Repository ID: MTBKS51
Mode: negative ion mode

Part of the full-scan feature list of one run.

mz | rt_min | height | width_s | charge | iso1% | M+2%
158.975 | 0.76 | 7.8e2 | 6 | 1 | 18 | 18
326.900 | 0.77 | 6.6e2 | 2 | - | - | -
410.861 | 0.77 | 4.8e2 | 2 | - | - | -
145.932 | 0.77 | 1.1e2 | 3 | - | - | -
235.926 | 0.77 | 5.7e1 | 2 | - | - | -
296.879 | 0.78 | 1.3e3 | 3 | - | - | -
380.840 | 0.78 | 1.2e3 | 3 | 1 | 7 | 33
548.762 | 0.78 | 9.9e2 | 3 | - | - | -
464.801 | 0.78 | 8.7e2 | 3 | - | - | -
632.724 | 0.78 | 7.8e2 | 3 | - | - | -
716.682 | 0.78 | 7.3e2 | 3 | 1 | 11 | 64
800.645 | 0.78 | 6.7e2 | 3 | - | - | -
884.606 | 0.78 | 5.3e2 | 3 | - | - | -
802.642 | 0.78 | 5.1e2 | 2 | - | - | -
634.721 | 0.78 | 4.4e2 | 3 | - | - | -
968.568 | 0.78 | 3.9e2 | 2 | - | - | -
466.800 | 0.78 | 3.6e2 | 3 | - | - | -
970.566 | 0.78 | 3.4e2 | 3 | - | - | -
1052.529 | 0.78 | 3.2e2 | 2 | - | - | -
1306.409 | 0.78 | 2.7e2 | 2 | - | - | -
1304.413 | 0.78 | 2.0e2 | 2 | - | - | -
112.985 | 0.78 | 1.1e2 | 3 | - | - | -
636.721 | 0.78 | 9.9e1 | 4 | - | - | -
280.908 | 0.78 | 9.7e1 | 2 | - | - | -
212.920 | 0.79 | 4.7e2 | 3 | - | - | -
298.880 | 0.79 | 3.5e2 | 3 | - | - | -
806.601 | 0.79 | 9.9e2 | 2 | - | - | -
808.599 | 0.79 | 7.3e2 | 3 | - | - | -
890.565 | 0.79 | 6.7e2 | 2 | - | - | -
1060.486 | 0.79 | 3.3e2 | 3 | - | - | -
556.719 | 0.79 | 2.8e2 | 2 | - | - | -
472.759 | 0.79 | 2.7e2 | 2 | - | - | -
1062.477 | 0.79 | 1.5e2 | 4 | - | - | -
128.957 | 0.80 | 2.6e3 | 4 | 1 | 3 | 9
386.799 | 0.80 | 6.5e2 | 2 | - | - | -
1012.497 | 0.80 | 1.5e2 | 3 | - | - | -
257.067 | 0.80 | 1.2e2 | 3 | - | - | -
1572.217 | 0.80 | 6.7e1 | 2 | - | - | -
104.033 | 0.82 | 8.1e2 | 2 | - | - | -
173.102 | 0.82 | 3.6e2 | 2 | - | - | -
131.083 | 0.82 | 1.2e2 | 4 | - | - | -
706.662 | 0.82 | 5.9e1 | 4 | - | - | -
131.044 | 0.83 | 7.2e2 | 2 | - | - | -
132.029 | 0.84 | 8.1e2 | 2 | - | - | -
145.060 | 0.84 | 6.6e2 | 2 | - | - | -
108.902 | 0.84 | 6.3e2 | 2 | - | - | -
110.899 | 0.84 | 4.4e2 | 2 | - | - | -
333.060 | 0.84 | 1.9e2 | 5 | - | - | -
113.036 | 0.84 | 1.1e2 | 3 | - | - | -
245.043 | 0.85 | 2.4e2 | 4 | - | - | -
195.051 | 0.85 | 1.4e2 | 3 | - | - | -
259.020 | 0.85 | 9.2e1 | 4 | - | - | -
744.626 | 0.85 | 6.4e1 | 5 | - | - | -
162.937 | 0.85 | 1.6e3 | 2 | - | - | -
197.917 | 0.85 | 2.1e2 | 3 | - | - | -
504.763 | 0.85 | 9.3e1 | 3 | - | - | -
640.690 | 0.85 | 7.6e1 | 3 | - | - | -
605.713 | 0.85 | 6.8e1 | 3 | - | - | -
128.035 | 0.85 | 5.9e1 | 4 | - | - | -
333.850 | 0.85 | 5.5e1 | 3 | - | - | -
437.772 | 0.85 | 4.9e1 | 3 | - | - | -
451.769 | 0.85 | 4.7e1 | 2 | - | - | -
703.953 | 0.86 | 5.9e1 | 5 | - | - | -
102.056 | 0.86 | 5.2e1 | 3 | - | - | -
353.086 | 0.88 | 1.3e2 | 2 | - | - | -
107.994 | 0.88 | 5.2e1 | 5 | - | - | -
165.038 | 0.89 | 6.4e1 | 4 | - | - | -
318.738 | 0.90 | 1.7e2 | 4 | - | - | -
603.001 | 0.90 | 1.3e2 | 5 | - | - | -
738.922 | 0.90 | 6.7e1 | 4 | - | - | -
135.028 | 0.90 | 5.9e1 | 5 | - | - | -
299.033 | 0.90 | 3.9e1 | 4 | - | - | -
126.906 | 0.91 | 1.1e2 | 5 | - | - | -
565.045 | 0.92 | 4.9e2 | 15 | 1 | 18 | 7
368.822 | 0.92 | 6.0e1 | 3 | - | - | -
700.979 | 0.92 | 5.4e1 | 4 | - | - | -
316.740 | 0.93 | 3.5e2 | 5 | - | - | -
318.742 | 0.93 | 1.8e2 | 5 | - | - | -
575.010 | 0.94 | 3.8e2 | 4 | - | - | -
955.070 | 0.94 | 1.5e2 | 3 | 1 | 33 | -
606.065 | 0.94 | 1.3e2 | 5 | 1 | 24 | -
135.920 | 0.94 | 6.5e1 | 4 | - | - | -
259.023 | 0.94 | 5.9e1 | 5 | - | - | -
649.174 | 0.94 | 5.3e1 | 4 | - | - | -
267.069 | 0.94 | 4.2e1 | 3 | - | - | -
535.030 | 0.94 | 3.9e1 | 8 | - | - | -
341.105 | 0.95 | 9.2e2 | 2 | - | - | -
781.198 | 0.95 | 7.0e2 | 4 | - | - | -
436.038 | 0.95 | 5.5e2 | 2 | - | - | -
175.023 | 0.95 | 4.2e2 | 3 | - | - | -
440.085 | 0.95 | 4.1e2 | 2 | 1 | 47 | -
1161.264 | 0.95 | 3.7e2 | 2 | - | - | -
917.122 | 0.95 | 3.5e2 | 2 | - | - | -
209.064 | 0.95 | 3.0e2 | 3 | - | - | -
390.052 | 0.95 | 2.5e2 | 2 | - | - | -
232.891 | 0.95 | 2.3e2 | 7 | - | - | -
601.132 | 0.95 | 2.3e2 | 2 | - | - | -
683.224 | 0.95 | 1.5e2 | 3 | - | - | -
179.055 | 0.95 | 1.3e2 | 3 | - | - | -
760.075 | 0.95 | 1.3e2 | 3 | - | - | -
820.151 | 0.95 | 1.1e2 | 3 | - | - | -
920.102 | 0.95 | 1.1e2 | 3 | - | - | -
491.990 | 0.95 | 9.2e1 | 4 | 1 | 49 | -
879.183 | 0.95 | 9.1e1 | 3 | - | - | -
189.001 | 0.95 | 8.8e1 | 3 | - | - | -
194.937 | 0.95 | 6.5e1 | 5 | - | - | -
535.040 | 0.95 | 4.5e1 | 12 | - | - | -
477.029 | 0.95 | 4.4e1 | 4 | - | - | -
457.019 | 0.95 | 4.3e1 | 4 | - | - | -
377.085 | 0.96 | 4.4e2 | 5 | - | - | -
337.076 | 0.96 | 2.6e2 | 2 | - | - | -
115.003 | 0.96 | 1.9e2 | 5 | - | - | -
379.087 | 0.96 | 1.3e2 | 4 | - | - | -
710.932 | 0.96 | 8.7e1 | 3 | - | - | -
323.029 | 0.96 | 7.7e1 | 4 | - | - | -
914.262 | 0.96 | 5.0e1 | 2 | - | - | -
129.018 | 0.96 | 4.3e1 | 2 | - | - | -
195.905 | 0.96 | 4.2e1 | 6 | - | - | -
360.717 | 0.98 | 4.1e1 | 5 | - | - | -
133.013 | 0.99 | 1.8e2 | 7 | - | - | -
232.886 | 1.00 | 1.2e2 | 5 | - | - | -
341.112 | 1.04 | 1.6e2 | 4 | - | - | -
247.843 | 1.06 | 3.8e1 | 3 | - | - | -
272.093 | 1.18 | 3.9e1 | 4 | - | - | -
344.032 | 1.21 | 6.1e1 | 7 | - | - | -
565.043 | 1.24 | 9.7e1 | 9 | 1 | 25 | -
422.025 | 1.31 | 1.4e2 | 3 | - | - | -
390.050 | 1.34 | 1.8e2 | 4 | - | - | -
337.078 | 1.35 | 1.3e2 | 6 | - | - | -
756.009 | 1.40 | 8.6e1 | 13 | - | - | -
359.022 | 1.42 | 6.1e2 | 12 | - | - | -
361.026 | 1.42 | 8.2e1 | 9 | - | - | -
1024.141 | 1.42 | 6.5e1 | 10 | - | - | -
718.018 | 1.43 | 7.1e1 | 9 | - | - | -
1025.121 | 1.43 | 5.6e1 | 6 | - | - | -
128.035 | 1.45 | 4.6e1 | 8 | - | - | -
306.074 | 1.46 | 4.7e2 | 7 | 1 | 18 | -
143.046 | 1.46 | 4.8e1 | 8 | - | - | -
666.068 | 1.47 | 1.3e2 | 7 | 1 | 54 | 27
254.077 | 1.47 | 8.5e1 | 8 | - | - | -
128.033 | 1.47 | 4.9e1 | 10 | - | - | -
457.957 | 1.47 | 4.9e1 | 9 | - | - | -
210.088 | 1.47 | 4.8e1 | 6 | - | - | -
665.112 | 1.47 | 4.4e1 | 4 | - | - | -
272.088 | 1.48 | 1.4e2 | 8 | - | - | -
703.063 | 1.48 | 1.0e2 | 8 | - | - | -
705.051 | 1.48 | 5.6e1 | 9 | - | - | -
704.053 | 1.48 | 5.2e1 | 8 | - | - | -
179.045 | 1.49 | 3.9e1 | 5 | - | - | -
540.051 | 1.54 | 2.4e2 | 7 | - | - | -
438.028 | 1.58 | 4.9e1 | 3 | - | - | -
739.029 | 1.60 | 4.9e1 | 4 | - | - | -
436.039 | 1.62 | 3.1e2 | 7 | - | - | -
456.942 | 1.62 | 1.2e2 | 6 | - | - | -
428.948 | 1.63 | 4.4e1 | 11 | - | - | -
758.001 | 1.67 | 4.3e1 | 7 | 1 | 55 | -
511.986 | 1.67 | 4.6e1 | 6 | - | - | -
361.032 | 1.68 | 1.1e2 | 13 | - | - | -
739.041 | 1.68 | 8.7e1 | 8 | - | - | -
358.007 | 1.69 | 2.7e3 | 24 | - | - | -
755.012 | 1.69 | 4.7e2 | 11 | 1 | 29 | 36
769.967 | 1.69 | 1.8e2 | 7 | 1 | 34 | 34
526.945 | 1.69 | 1.3e2 | 7 | 1 | 36 | 25
690.011 | 1.69 | 8.1e1 | 8 | 1 | 26 | -
259.011 | 1.69 | 7.4e1 | 10 | - | - | -
741.025 | 1.69 | 6.8e1 | 4 | 1 | 28 | -
1130.005 | 1.69 | 5.6e1 | 5 | 1 | 57 | -
362.031 | 1.69 | 5.1e1 | 4 | - | - | -
248.849 | 1.69 | 4.2e1 | 8 | - | - | -
359.026 | 1.70 | 8.8e2 | 13 | - | - | -
770.962 | 1.70 | 5.0e1 | 7 | - | - | -
116.928 | 1.70 | 4.2e1 | 20 | - | - | -
717.055 | 1.70 | 4.1e1 | 3 | - | - | -
360.021 | 1.71 | 7.8e2 | 13 | - | - | -
161.987 | 1.71 | 6.1e1 | 11 | - | - | -
266.894 | 1.72 | 3.8e1 | 3 | - | - | -
631.179 | 1.78 | 4.4e1 | 4 | - | - | -
330.118 | 1.84 | 8.6e1 | 4 | - | - | -
352.008 | 1.86 | 5.8e1 | 4 | - | - | -
763.214 | 1.87 | 1.7e2 | 4 | - | - | -
765.225 | 1.88 | 4.2e1 | 4 | - | - | -
611.140 | 1.89 | 8.0e2 | 4 | 1 | 28 | 18
664.051 | 1.89 | 9.3e1 | 3 | - | - | -
665.056 | 1.89 | 9.3e1 | 3 | 1 | 40 | -
649.093 | 1.89 | 4.6e1 | 2 | - | - | -
513.147 | 1.90 | 1.2e2 | 4 | - | - | -
513.140 | 1.91 | 1.4e2 | 5 | - | - | -
404.066 | 1.92 | 4.8e1 | 5 | - | - | -
1241.368 | 1.94 | 3.8e1 | 5 | - | - | -
340.102 | 1.95 | 4.3e1 | 3 | - | - | -
178.050 | 1.96 | 6.2e1 | 3 | - | - | -
645.192 | 1.97 | 1.3e2 | 4 | - | - | -
763.215 | 1.98 | 1.7e2 | 4 | 1 | 35 | -
645.182 | 1.99 | 9.2e1 | 6 | - | - | -
450.055 | 2.00 | 4.7e2 | 3 | 1 | 18 | 19
116.930 | 2.01 | 3.9e1 | 8 | - | - | -
648.205 | 2.02 | 3.9e1 | 3 | - | - | -
685.183 | 2.05 | 5.5e1 | 3 | - | - | -
645.180 | 2.10 | 1.0e2 | 4 | 1 | 35 | -
137.009 | 2.10 | 4.2e1 | 77 | - | - | -
